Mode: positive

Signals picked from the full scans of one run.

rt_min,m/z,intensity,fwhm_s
17.72,731.735,2.1e1,3
17.72,763.523,2.0e1,5
17.72,527.540,1.6e1,5
17.73,589.546,5.0e1,4
17.73,674.662,4.6e1,4
17.73,629.584,2.8e1,7
17.73,507.468,2.6e1,8
17.73,494.464,2.2e1,4
17.73,730.723,2.1e1,6
17.73,556.463,1.5e1,5
17.73,305.160,1.3e1,4
17.74,549.519,4.4e1,7
17.74,581.587,4.3e1,6
17.74,521.485,3.4e1,8
17.74,539.542,3.3e1,7
17.74,546.502,3.0e1,6
17.74,698.652,3.0e1,10
17.74,530.458,2.0e1,5
17.74,478.441,1.4e1,3
17.74,709.765,1.0e1,4
17.75,676.668,5.0e1,9
17.75,601.540,4.9e1,6
17.75,658.636,4.4e1,3
17.75,537.523,3.7e1,5
17.75,510.499,3.5e1,5
17.75,670.620,3.3e1,4
17.75,496.492,2.9e1,4
17.75,406.336,2.8e1,4
17.75,659.621,2.7e1,6
17.75,484.497,1.8e1,6
17.75,543.465,1.7e1,5
17.75,693.724,1.3e1,3
17.75,516.452,1.2e1,4
17.75,358.272,1.1e1,3
17.76,536.518,4.6e1,5
17.76,575.534,4.3e1,5
17.76,680.706,3.6e1,4
17.76,672.644,3.6e1,3
17.76,512.522,3.4e1,12
17.76,611.642,3.1e1,4
17.76,571.492,3.1e1,4
17.76,706.738,2.7e1,6
17.76,689.675,2.7e1,6
17.76,597.626,2.7e1,3
17.76,673.658,2.3e1,5
17.76,519.468,2.3e1,6
17.76,583.486,2.2e1,4
17.76,664.472,1.7e1,3
17.76,147.939,1.3e1,8
17.76,495.481,1.1e1,3
17.77,577.542,4.8e1,3
17.77,587.521,4.3e1,3
17.77,508.482,3.5e1,5
17.77,559.507,3.4e1,7
17.77,623.641,3.2e1,2
17.77,704.709,3.1e1,9
17.77,491.439,2.9e1,6
17.77,385.292,2.6e1,6
17.77,746.583,2.4e1,4
17.77,341.276,2.2e1,2
17.77,484.390,1.9e1,4
17.77,497.489,1.8e1,4
17.77,468.445,1.7e1,5
17.77,726.713,1.5e1,5
17.77,595.603,4.7e1,9
17.77,553.554,4.2e1,6
17.77,642.605,3.5e1,5
17.77,570.487,2.4e1,4
17.77,482.446,2.4e1,4
17.77,492.453,1.5e1,6
17.78,652.662,4.6e1,5
17.78,533.472,2.8e1,7
17.78,663.658,2.6e1,7
17.79,660.649,4.2e1,3
17.79,541.564,2.5e1,2
17.81,687.656,2.8e1,10
17.82,103.509,4.7e1,2
17.83,158.006,4.8e1,6
17.83,224.995,4.2e1,3
17.83,479.730,3.7e1,3
17.83,240.892,3.2e1,5
17.83,246.872,3.1e1,3
17.83,403.812,2.3e1,4
17.84,370.833,4.5e1,4
17.85,272.888,4.5e1,7
17.85,283.912,2.3e1,5
17.86,127.970,2.4e1,9
17.86,152.998,2.0e1,3
17.87,171.998,4.3e1,4
17.87,139.928,2.3e1,5
17.87,547.648,1.2e1,4
17.88,253.911,4.8e1,4
17.88,286.890,4.0e1,3
17.88,425.769,3.8e1,5
17.88,214.901,2.8e1,4
17.88,212.885,2.7e1,2
17.88,458.741,2.4e1,3
17.88,217.876,2.3e1,4
17.88,139.471,1.5e1,4
17.88,348.789,1.1e1,4
17.88,315.824,1.4e1,4
17.90,133.932,3.1e1,4
17.91,293.865,3.5e1,4
17.91,358.821,3.3e1,3
17.91,420.795,3.1e1,5
17.91,475.734,1.5e1,3
17.91,268.894,1.2e1,4
17.92,294.866,2.4e1,4
17.92,296.865,1.5e1,4
17.92,253.842,1.5e1,4
17.92,195.997,1.3e1,4
17.93,126.967,3.2e1,11
17.93,117.936,2.5e1,4
17.93,153.989,1.9e1,4
17.93,137.966,1.7e1,5
17.93,100.513,1.6e1,7
17.94,176.975,1.6e1,5
17.94,259.888,4.3e1,8
17.94,494.818,3.7e1,8
17.94,109.024,2.7e1,6
17.94,480.731,1.2e1,3
17.95,127.460,1.7e1,4
17.95,148.474,1.5e1,6
17.96,301.899,2.3e1,5
17.96,141.005,1.5e1,3
17.96,111.520,1.4e1,8
17.96,125.475,1.3e1,8
17.96,302.853,1.3e1,4
17.96,103.962,9.1e0,9
17.97,262.872,3.5e1,6
17.97,130.014,1.5e1,7
17.98,509.733,1.6e1,5
17.98,124.963,1.6e1,4
17.98,108.966,1.2e1,4
17.98,132.974,1.2e1,5
17.98,375.811,1.1e1,5
17.99,156.975,3.6e1,7
17.99,117.966,1.2e1,5
17.99,512.835,3.2e1,7
17.99,409.793,2.3e1,6
17.99,163.992,1.5e1,7
18.00,149.958,4.6e1,7
18.00,137.990,2.4e1,4
18.00,136.463,1.3e1,12
18.00,208.421,1.1e1,7
18.01,304.896,5.0e1,4
18.01,110.522,3.7e1,11
18.01,137.993,2.5e1,5
18.01,140.999,1.6e1,4
18.01,112.517,1.0e1,8
18.02,183.996,2.6e1,4
18.02,127.973,1.7e1,2
18.02,102.015,1.5e1,6
18.03,145.939,3.7e1,3
18.03,127.457,1.5e1,7
18.03,414.762,1.0e1,3
18.04,259.893,4.1e1,7
18.04,291.873,1.6e1,6
18.05,158.007,2.1e1,5
18.05,185.919,1.4e1,6
18.05,289.889,1.3e1,4
18.05,176.978,1.4e1,7
18.06,421.806,1.1e1,3
18.07,256.894,2.9e1,4
18.07,512.822,2.9e1,6
18.07,238.373,1.1e1,4
18.08,145.933,3.6e1,6
18.08,260.876,3.1e1,7
18.08,156.972,3.0e1,2
18.08,117.939,2.8e1,12
18.08,509.721,2.7e1,11
18.08,597.639,1.5e1,4
18.08,295.889,1.4e1,3
18.08,185.925,1.3e1,12
18.08,131.929,1.1e1,4
18.10,480.723,3.2e1,11
18.10,435.720,1.0e1,4
18.11,318.805,3.7e1,4
18.11,256.901,2.0e1,5
18.11,110.520,2.0e1,6
18.11,160.977,1.1e1,4
18.11,108.966,9.6e0,15
18.12,263.876,4.3e1,8
18.12,131.974,1.8e1,6
18.13,244.877,3.2e1,7
18.13,334.799,9.1e0,5
18.14,276.904,2.4e1,14
18.14,291.866,1.5e1,8
18.14,361.797,1.4e1,12
18.15,112.018,1.9e1,8
18.15,248.873,1.2e1,4
18.15,141.002,1.2e1,5
18.16,140.960,2.1e1,7
18.16,288.889,1.6e1,6
18.16,235.880,1.4e1,4
18.17,318.799,3.1e1,4
18.17,304.902,2.7e1,5
18.17,236.946,1.0e1,5
18.18,261.874,1.3e1,2
18.18,464.722,1.0e1,3
